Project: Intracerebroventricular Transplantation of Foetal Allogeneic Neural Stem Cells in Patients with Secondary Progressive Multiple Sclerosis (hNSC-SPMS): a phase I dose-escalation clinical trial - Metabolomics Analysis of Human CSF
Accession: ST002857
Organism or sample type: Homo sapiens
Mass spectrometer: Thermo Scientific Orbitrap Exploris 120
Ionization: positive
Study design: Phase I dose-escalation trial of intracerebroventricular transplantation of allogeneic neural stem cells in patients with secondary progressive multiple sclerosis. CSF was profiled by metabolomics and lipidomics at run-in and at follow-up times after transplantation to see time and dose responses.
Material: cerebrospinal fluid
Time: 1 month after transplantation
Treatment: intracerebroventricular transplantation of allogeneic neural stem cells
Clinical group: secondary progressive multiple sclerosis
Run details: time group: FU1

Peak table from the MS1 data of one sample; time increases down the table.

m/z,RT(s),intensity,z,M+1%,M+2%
561.128,39,3.6e5,1,37,-
903.816,39,3.5e5,-,-,-
696.846,39,3.3e5,-,-,-
937.810,39,3.0e5,-,-,-
628.859,39,3.0e5,-,-,-
381.298,39,2.6e5,-,-,-
298.187,39,2.5e5,-,-,-
832.821,39,2.2e5,-,-,-
734.350,39,1.8e5,-,-,-
666.989,39,1.7e5,-,-,-
790.839,39,1.7e5,-,-,-
597.874,39,1.6e5,-,-,-
926.813,39,1.5e5,-,-,-
824.832,39,1.4e5,-,-,-
467.102,39,1.4e5,-,-,-
177.061,39,1.1e5,-,-,-
291.193,39,1.1e5,-,-,-
616.939,39,1.1e5,-,-,-
185.115,39,9.6e4,-,-,-
615.141,39,6.9e4,-,-,-
699.854,39,7.1e5,-,-,-
191.077,39,7.0e5,-,-,-
835.829,39,5.7e5,-,-,-
801.836,39,5.4e5,1,28,-
220.935,39,5.3e5,-,-,-
767.842,39,5.1e5,1,23,-
424.897,39,5.0e5,-,-,-
665.861,39,4.8e5,-,-,-
854.813,39,4.5e5,-,-,-
733.848,39,4.3e5,-,-,-
327.052,39,4.0e5,-,-,-
930.324,39,3.9e5,2,117,-
589.885,39,3.2e5,-,-,-
964.318,39,3.2e5,2,78,-
764.833,39,3.0e5,-,-,-
900.808,39,2.6e5,-,-,-
463.027,39,2.5e5,-,-,-
531.014,39,2.2e5,-,-,-
395.039,39,2.1e5,-,-,-
700.356,39,2.1e5,-,-,-
718.920,39,1.9e5,-,-,-
567.391,39,1.8e5,-,-,-
908.330,39,1.7e5,-,-,-
599.002,39,1.5e5,-,-,-
874.336,39,1.5e5,-,-,-
383.204,39,1.4e5,-,-,-
919.326,39,1.3e5,2,136,-
904.317,39,1.3e5,-,-,-
666.362,39,9.5e4,-,-,-
541.121,39,9.0e4,-,-,-
786.825,39,6.4e5,-,-,-
174.938,39,5.0e5,-,-,-
270.978,39,4.4e5,-,-,-
560.871,39,4.3e5,-,-,-
169.095,39,4.1e5,-,-,-
293.209,39,3.7e5,-,-,-
244.924,39,3.4e5,-,-,-
707.169,39,3.0e5,1,65,41
183.110,39,2.9e5,-,-,-
259.064,39,2.7e5,-,-,-
178.059,39,2.0e5,-,-,-
321.240,39,2.0e5,-,-,-
166.047,39,1.8e5,-,-,-
325.235,39,1.1e5,-,-,-
135.003,39,5.9e5,-,-,-
411.094,39,3.4e5,-,-,-
106.951,39,3.2e5,-,-,-
427.221,39,1.6e5,-,-,-
337.075,39,1.5e5,-,-,-
287.070,40,3.5e5,-,-,-
179.090,40,3.0e5,-,-,-
487.109,40,2.7e5,-,-,-
441.188,40,2.3e5,-,-,-
200.041,40,1.9e5,-,-,-
772.630,40,4.8e5,-,-,-
150.932,40,4.5e5,-,-,-
340.782,40,6.8e5,-,-,-
224.865,40,6.4e5,-,-,-
328.802,40,5.6e5,-,-,-
458.697,40,4.9e5,-,-,-
98.920,40,1.4e5,-,-,-
98.919,40,6.7e5,-,-,-
734.513,40,6.4e5,-,-,-
562.634,40,5.3e5,-,-,-
662.532,40,5.2e5,-,-,-
142.901,40,4.7e5,-,-,-
316.986,40,4.7e5,-,-,-
214.836,40,4.6e5,-,-,-
426.869,40,3.8e5,-,-,-
212.839,40,3.5e5,-,-,-
716.665,40,2.6e5,-,-,-
374.945,40,2.3e5,-,-,-
112.896,40,1.9e5,-,-,-
386.715,41,7.0e5,-,-,-
225.034,41,6.8e5,-,-,-
506.626,41,6.5e5,-,-,-
424.872,41,6.5e5,-,-,-
504.629,41,6.4e5,-,-,-
422.875,41,5.9e5,-,-,-
724.484,41,5.9e5,-,-,-
156.077,41,5.7e5,-,-,-
378.729,41,5.7e5,-,-,-
450.665,41,5.6e5,-,-,-
564.585,41,5.5e5,-,-,-
722.488,41,5.5e5,-,-,-
332.750,41,5.4e5,-,-,-
798.417,41,5.2e5,-,-,-
788.434,41,5.1e5,-,-,-
540.789,41,5.1e5,-,-,-
726.481,41,5.1e5,-,-,-
250.996,41,5.1e5,-,-,-
904.547,41,4.9e5,-,-,-
328.756,41,4.9e5,-,-,-
508.623,41,4.8e5,-,-,-
504.872,41,4.7e5,-,-,-
562.588,41,4.6e5,-,-,-
566.582,41,4.4e5,-,-,-
480.833,41,4.4e5,-,-,-
484.828,41,4.3e5,-,-,-
542.786,41,4.3e5,-,-,-
800.413,41,3.9e5,-,-,-
600.745,41,3.9e5,-,-,-
554.602,41,3.8e5,-,-,-
444.674,41,3.6e5,-,-,-
602.576,41,3.6e5,-,-,-
720.490,41,3.5e5,-,-,-
612.561,41,3.5e5,-,-,-
368.910,41,3.2e5,-,-,-
502.875,41,3.1e5,-,-,-
624.541,41,3.0e5,-,-,-
658.706,41,2.7e5,-,-,-
170.970,41,2.4e5,-,-,-
620.547,41,2.3e5,-,-,-
596.751,41,2.1e5,-,-,-
150.014,41,1.3e5,-,-,-
164.029,41,7.0e5,-,-,-
728.675,41,6.4e5,-,-,-
145.049,41,5.9e5,-,-,-
786.633,41,5.9e5,-,-,-
185.032,41,5.6e5,-,-,-
550.805,41,5.6e5,-,-,-
614.754,41,5.4e5,-,-,-
788.630,41,5.3e5,-,-,-
608.763,41,5.1e5,-,-,-
848.585,41,5.0e5,-,-,-
842.595,41,5.0e5,-,-,-
730.671,41,4.7e5,-,-,-
556.795,41,4.2e5,-,-,-
902.550,41,4.1e5,-,-,-
784.636,41,4.0e5,-,-,-
666.722,41,3.4e5,-,-,-
510.817,41,3.2e5,-,-,-
328.999,41,3.2e5,-,-,-
724.681,41,1.9e5,-,-,-
616.751,41,1.6e5,-,-,-
339.902,41,1.3e5,-,-,-
359.091,41,7.5e4,-,-,-
616.948,41,5.5e5,-,-,-
211.019,41,5.2e5,-,-,-
436.884,41,5.1e5,-,-,-
115.063,41,4.9e5,-,-,-
501.030,41,4.5e5,-,-,-
614.951,41,4.0e5,-,-,-
263.008,41,3.9e5,-,-,-
434.887,41,3.6e5,-,-,-
429.062,41,2.4e5,-,-,-
618.945,41,2.0e5,-,-,-
263.027,41,1.9e5,-,-,-
85.029,41,1.5e5,-,-,-
101.096,41,1.3e5,-,-,-
340.952,41,1.3e5,-,-,-
129.055,41,1.2e5,-,-,-
310.113,42,4.9e5,-,-,-
127.039,42,4.5e5,-,-,-
276.119,42,2.9e5,-,-,-
129.066,42,2.9e5,-,-,-
231.145,42,2.6e5,-,-,-
117.055,42,2.1e5,-,-,-
412.036,42,1.9e5,-,-,-
87.044,42,1.8e5,-,-,-
292.103,42,1.8e5,-,-,-
163.060,42,1.3e5,-,-,-
245.136,42,4.2e5,-,-,-
354.077,42,3.6e5,-,-,-
233.063,42,3.6e5,-,-,-
249.156,42,3.4e5,-,-,-
137.052,42,3.3e5,-,-,-
170.033,42,2.8e5,-,-,-
133.074,42,2.7e5,-,-,-
335.095,42,1.8e5,-,-,-
187.058,42,3.6e5,-,-,-
246.108,42,3.1e5,-,-,-
268.090,42,2.3e5,-,-,-
131.118,42,2.2e5,-,-,-
266.075,42,2.0e5,-,-,-
579.171,42,1.5e5,-,-,-
277.089,42,8.2e4,-,-,-
505.152,42,7.9e4,-,-,-
165.076,42,7.8e4,-,-,-
176.128,42,6.8e5,-,-,-
267.059,42,6.8e5,-,-,-
274.092,42,5.4e5,-,-,-
349.062,42,5.4e5,-,-,-
314.085,42,4.4e5,-,-,-
144.102,42,4.2e5,-,-,-
141.018,42,4.0e5,-,-,-
278.962,42,3.7e5,-,-,-
242.985,42,3.5e5,-,-,-
194.117,42,3.5e5,-,-,-
459.025,42,3.4e5,-,-,-
202.180,42,3.3e5,-,-,-
417.061,42,3.3e5,-,-,-
224.128,42,2.8e5,-,-,-
183.085,42,2.7e5,-,-,-
608.144,42,2.6e5,-,-,-
173.042,42,2.5e5,-,-,-
246.091,42,2.4e5,-,-,-
152.047,42,2.4e5,-,-,-
217.129,42,2.4e5,-,-,-
212.103,42,2.3e5,-,-,-
226.045,42,2.0e5,-,-,-
269.074,42,1.9e5,-,-,-
189.073,42,1.8e5,-,-,-
371.044,42,1.5e5,-,-,-
186.076,42,1.4e5,-,-,-
174.112,42,1.3e5,-,-,-
427.031,42,1.3e5,-,-,-
392.063,42,1.3e5,-,-,-
270.958,42,1.3e5,-,-,-
251.014,42,1.2e5,-,-,-
461.022,42,1.1e5,-,-,-
280.958,42,9.7e4,-,-,-
406.132,42,9.5e4,-,-,-
165.013,42,8.2e4,-,-,-
217.068,42,5.9e4,-,-,-
148.060,43,6.6e5,-,-,-
211.069,43,6.3e5,-,-,-
157.097,43,6.2e5,-,-,-
153.041,43,6.1e5,-,-,-
171.113,43,6.0e5,-,-,-
165.055,43,6.0e5,-,-,-
291.070,43,5.9e5,-,-,-
303.574,43,5.8e5,-,-,-
245.077,43,5.3e5,-,-,-
252.972,43,5.2e5,-,-,-
303.074,43,4.3e5,-,-,-
302.573,43,4.2e5,-,-,-
302.073,43,3.9e5,-,-,-
148.043,43,3.8e5,-,-,-
304.575,43,3.7e5,-,-,-
217.155,43,3.5e5,-,-,-
186.112,43,3.1e5,-,-,-
606.141,43,2.7e5,-,-,-
116.071,43,2.6e5,-,-,-
102.128,43,2.0e5,-,-,-
146.081,43,2.0e5,-,-,-
260.106,43,1.9e5,-,-,-
175.002,43,1.8e5,-,-,-
174.014,43,1.7e5,-,-,-
115.050,43,1.7e5,-,-,-
173.079,43,1.7e5,-,-,-
158.117,43,1.7e5,-,-,-
153.066,43,1.4e5,-,-,-
106.050,43,1.3e5,-,-,-
113.035,43,1.2e5,-,-,-
226.068,43,1.2e5,-,-,-
218.988,43,1.2e5,-,-,-
346.124,43,1.1e5,-,-,-
173.128,43,1.1e5,-,-,-
144.982,43,1.0e5,-,-,-
136.062,43,1.0e5,-,-,-
176.066,43,8.9e4,-,-,-
111.055,43,8.3e4,-,-,-
172.133,43,8.1e4,-,-,-
158.154,43,7.6e4,-,-,-
172.040,43,5.8e4,-,-,-
181.053,43,3.6e5,-,-,-
217.105,43,3.0e5,-,-,-
343.212,43,2.9e5,-,-,-
102.055,43,2.7e5,-,-,-
94.065,43,2.4e5,-,-,-
242.982,43,1.7e5,-,-,-
180.069,43,1.4e5,-,-,-
124.039,43,8.9e4,-,-,-
158.081,43,7.8e4,-,-,-
277.032,43,6.9e4,-,-,-
132.987,43,5.1e5,-,-,-
271.227,43,3.5e5,-,-,-
272.020,43,2.3e5,-,-,-
168.063,43,1.8e5,-,-,-
593.158,43,1.7e5,-,-,-
297.242,43,1.6e5,-,-,-
170.025,43,1.5e5,-,-,-
269.211,43,1.5e5,-,-,-
210.050,43,1.4e5,-,-,-
249.046,43,1.3e5,-,-,-
233.982,43,1.3e5,-,-,-
273.097,43,1.2e5,-,-,-
560.132,43,1.0e5,-,-,-
634.151,43,9.0e4,-,-,-
373.025,43,8.2e4,-,-,-
294.002,43,8.1e4,-,-,-
265.023,43,6.6e4,-,-,-
595.156,43,6.3e4,-,-,-
187.096,43,4.8e4,-,-,-
171.149,43,1.7e5,-,-,-
285.242,43,1.0e5,-,-,-
263.016,43,8.6e4,-,-,-
561.128,43,7.0e4,-,-,-
521.136,43,6.7e4,-,-,-
370.741,43,5.8e4,-,-,-
310.876,43,5.8e4,-,-,-
156.042,43,5.6e4,-,-,-
552.802,43,4.6e4,-,-,-
486.112,43,4.3e4,-,-,-
554.798,43,4.2e4,-,-,-
260.815,43,4.2e4,-,-,-
254.824,44,2.7e5,-,-,-
478.146,44,9.0e4,-,-,-
441.188,44,7.6e4,-,-,-
308.879,44,4.9e4,-,-,-
279.048,44,4.8e4,-,-,-
498.837,44,4.4e4,-,-,-
173.081,44,4.4e4,-,-,-
272.795,44,4.1e4,-,-,-
265.998,44,1.6e5,-,-,-
374.735,44,9.1e4,-,-,-
230.021,44,8.5e4,-,-,-
575.106,44,5.2e4,-,-,-
205.097,44,6.3e4,-,-,-
267.995,44,5.1e4,-,-,-
649.124,44,4.8e4,-,-,-
491.162,44,4.0e4,-,-,-
329.160,44,5.4e5,-,-,-
376.732,44,4.8e4,-,-,-
170.970,45,6.6e4,-,-,-
327.253,45,5.1e4,-,-,-
582.207,45,5.1e4,1,45,-
175.090,45,6.1e4,-,-,-
188.071,45,4.9e4,-,-,-
477.146,46,2.8e5,-,-,-
185.128,46,1.3e5,-,-,-
479.142,46,5.3e4,-,-,-
312.782,46,8.6e4,-,-,-
430.697,46,6.5e4,-,-,-
490.652,46,4.0e4,-,-,-
316.776,46,8.4e4,-,-,-
147.003,46,7.5e4,-,-,-
432.694,46,6.2e4,-,-,-
236.998,47,6.1e5,1,6,-
258.980,47,2.4e5,-,-,-
316.939,47,1.0e5,-,-,-
174.957,48,1.4e5,-,-,-
174.953,48,1.2e5,-,-,-
167.013,48,4.1e4,-,-,-
172.956,48,3.6e5,-,-,-
203.975,48,5.1e4,-,-,-
176.952,48,4.2e4,-,-,-
149.940,49,5.2e4,-,-,-
94.045,49,1.9e5,-,-,-
105.520,49,4.5e4,-,-,-
175.955,49,7.6e4,-,-,-
145.990,49,4.1e4,-,-,-
109.023,49,3.7e4,-,-,-
177.008,49,5.4e4,-,-,-
127.979,49,5.4e4,-,-,-
134.039,49,4.6e4,-,-,-
106.520,50,4.5e4,-,-,-
99.014,50,1.1e5,-,-,-
186.009,50,6.8e4,-,-,-
255.376,50,4.6e4,-,-,-
90.008,50,5.4e4,-,-,-
113.071,50,4.7e4,-,-,-
110.522,50,4.0e4,-,-,-
158.998,51,7.1e4,-,-,-
112.528,51,4.4e4,-,-,-
182.029,51,4.9e4,-,-,-
99.014,51,1.1e5,-,-,-
266.884,51,4.7e4,-,-,-
191.983,51,4.0e4,-,-,-
177.039,52,1.4e5,-,-,-
214.004,52,9.0e4,-,-,-
141.018,52,3.8e4,-,-,-
170.982,52,1.1e5,-,-,-
190.988,52,2.3e5,-,-,-
126.972,52,1.9e5,-,-,-
142.966,52,1.1e5,-,-,-
162.993,52,7.0e4,-,-,-
149.956,53,7.4e4,-,-,-
303.884,53,5.7e4,-,-,-
302.573,53,5.9e4,-,-,-
292.376,53,3.9e4,-,-,-
303.574,53,1.0e5,-,-,-
303.074,53,8.1e4,-,-,-
304.575,53,8.0e4,-,-,-
302.073,53,5.5e4,-,-,-
90.008,53,5.4e4,-,-,-
275.889,53,4.2e4,-,-,-
204.123,53,2.4e5,-,-,-
186.956,53,1.0e5,-,-,-
